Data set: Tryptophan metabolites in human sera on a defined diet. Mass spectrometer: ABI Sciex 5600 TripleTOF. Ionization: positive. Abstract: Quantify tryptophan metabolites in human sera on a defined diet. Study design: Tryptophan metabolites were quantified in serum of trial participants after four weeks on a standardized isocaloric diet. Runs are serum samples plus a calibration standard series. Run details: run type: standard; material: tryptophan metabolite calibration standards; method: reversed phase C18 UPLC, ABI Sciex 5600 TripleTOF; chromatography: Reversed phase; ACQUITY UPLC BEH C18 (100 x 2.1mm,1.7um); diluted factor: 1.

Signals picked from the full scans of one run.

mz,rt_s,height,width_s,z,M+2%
313.183,1136,4.7e2,21,-,-
99.977,1136,4.6e2,11,-,-
118.096,1136,4.2e2,11,-,-
126.973,1136,4.2e2,14,-,-
327.239,1136,4.1e2,16,-,-
158.979,1136,3.8e2,14,-,-
295.189,1136,3.7e2,7,-,-
90.515,1136,3.5e2,16,-,-
220.138,1136,3.4e2,11,-,-
199.117,1136,3.3e2,14,-,-
385.228,1136,3.2e2,14,-,-
234.118,1136,3.2e2,16,-,-
283.298,1136,3.1e2,14,-,-
365.181,1136,3.0e2,7,-,-
279.128,1136,3.0e2,34,-,-
205.110,1136,3.0e2,18,-,-
427.300,1136,2.9e2,16,-,-
185.135,1136,2.9e2,21,-,-
140.082,1136,2.9e2,32,-,-
237.137,1136,2.9e2,14,-,-
283.212,1136,2.8e2,9,-,-
373.324,1136,2.8e2,11,-,-
153.107,1136,2.7e2,14,-,-
113.143,1136,2.7e2,11,-,-
251.155,1136,2.7e2,11,-,-
226.206,1136,2.7e2,11,-,-
325.203,1136,2.6e2,14,-,-
97.962,1136,2.5e2,14,-,-
157.101,1136,2.5e2,14,-,-
367.346,1136,2.5e2,30,-,-
94.073,1136,2.4e2,11,-,-
235.123,1136,2.4e2,7,-,-
196.125,1136,2.4e2,9,-,-
123.092,1136,2.4e2,14,-,-
341.137,1136,2.4e2,41,-,-
219.200,1139,4.3e2,16,-,-
136.075,1139,3.0e2,18,-,-
69.998,1139,2.7e2,23,-,-
115.104,1141,2.8e2,16,-,-
144.011,1150,6.8e2,16,-,-
110.019,1150,2.6e2,23,-,-
84.966,1152,1.4e3,18,-,-
125.998,1152,5.7e2,16,-,-
56.968,1152,4.5e2,25,-,-
61.011,1152,3.8e2,16,-,-
214.942,1152,3.5e2,14,-,-
239.117,1155,4.3e2,25,-,-
295.188,1155,3.2e2,11,-,-
301.181,1155,2.5e2,11,-,-
218.133,1155,2.4e2,14,-,-
117.970,1157,2.6e2,21,-,-
235.197,1157,2.4e2,18,-,-
335.168,1159,8.5e2,21,1,-
126.974,1159,6.4e2,23,1,-
161.029,1159,4.7e2,18,-,-
108.971,1159,3.9e2,9,-,-
132.016,1166,2.5e2,30,-,-
126.979,1182,7.2e2,25,-,-
158.019,1182,5.7e2,23,-,-
313.183,1182,2.4e2,32,-,-
